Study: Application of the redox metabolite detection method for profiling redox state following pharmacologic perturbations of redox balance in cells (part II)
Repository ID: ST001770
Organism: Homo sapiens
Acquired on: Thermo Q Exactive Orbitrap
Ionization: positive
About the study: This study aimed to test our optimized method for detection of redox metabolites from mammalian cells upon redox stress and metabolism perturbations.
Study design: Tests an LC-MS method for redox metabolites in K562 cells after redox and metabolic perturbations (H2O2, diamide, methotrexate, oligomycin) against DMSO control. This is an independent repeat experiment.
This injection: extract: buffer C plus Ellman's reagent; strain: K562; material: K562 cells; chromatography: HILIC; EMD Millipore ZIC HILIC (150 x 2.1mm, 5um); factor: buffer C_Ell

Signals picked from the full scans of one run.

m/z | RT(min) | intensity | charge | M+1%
256.175 | 6.03 | 6.9e4 | - | -
344.227 | 6.03 | 6.6e4 | - | -
158.081 | 6.06 | 6.0e5 | - | -
150.051 | 6.06 | 3.1e5 | - | -
287.118 | 6.06 | 2.8e5 | - | -
194.022 | 6.06 | 2.6e5 | - | -
150.064 | 6.06 | 2.3e5 | - | -
337.161 | 6.06 | 2.1e5 | - | -
178.130 | 6.06 | 1.8e5 | - | -
645.032 | 6.06 | 1.6e5 | - | -
157.133 | 6.06 | 1.2e5 | - | -
208.169 | 6.06 | 1.1e5 | - | -
444.331 | 6.06 | 8.9e4 | - | -
150.009 | 6.06 | 8.3e4 | - | -
417.245 | 6.06 | 7.6e4 | - | -
265.179 | 6.06 | 6.7e4 | - | -
364.136 | 6.06 | 6.3e4 | - | -
852.176 | 6.06 | 5.9e4 | - | -
134.031 | 6.06 | 5.7e4 | - | -
171.028 | 6.10 | 3.5e5 | - | -
156.057 | 6.10 | 3.1e5 | - | -
90.066 | 6.10 | 2.9e5 | - | -
215.130 | 6.10 | 2.0e5 | - | -
130.065 | 6.10 | 1.5e5 | - | -
155.047 | 6.10 | 1.0e5 | - | -
136.031 | 6.10 | 7.7e4 | - | -
117.057 | 6.10 | 7.5e4 | - | -
218.138 | 6.10 | 5.8e4 | - | -
138.048 | 6.14 | 1.0e6 | - | -
146.060 | 6.14 | 7.6e5 | 1 | 10
409.186 | 6.14 | 7.4e5 | 1 | 26
160.108 | 6.14 | 5.7e5 | - | -
159.092 | 6.14 | 5.5e5 | - | -
249.060 | 6.14 | 4.0e5 | - | -
144.081 | 6.14 | 3.5e5 | - | -
118.065 | 6.14 | 3.4e5 | - | -
132.081 | 6.14 | 2.6e5 | - | -
158.068 | 6.14 | 1.6e5 | - | -
156.051 | 6.14 | 1.5e5 | - | -
198.104 | 6.14 | 1.5e5 | - | -
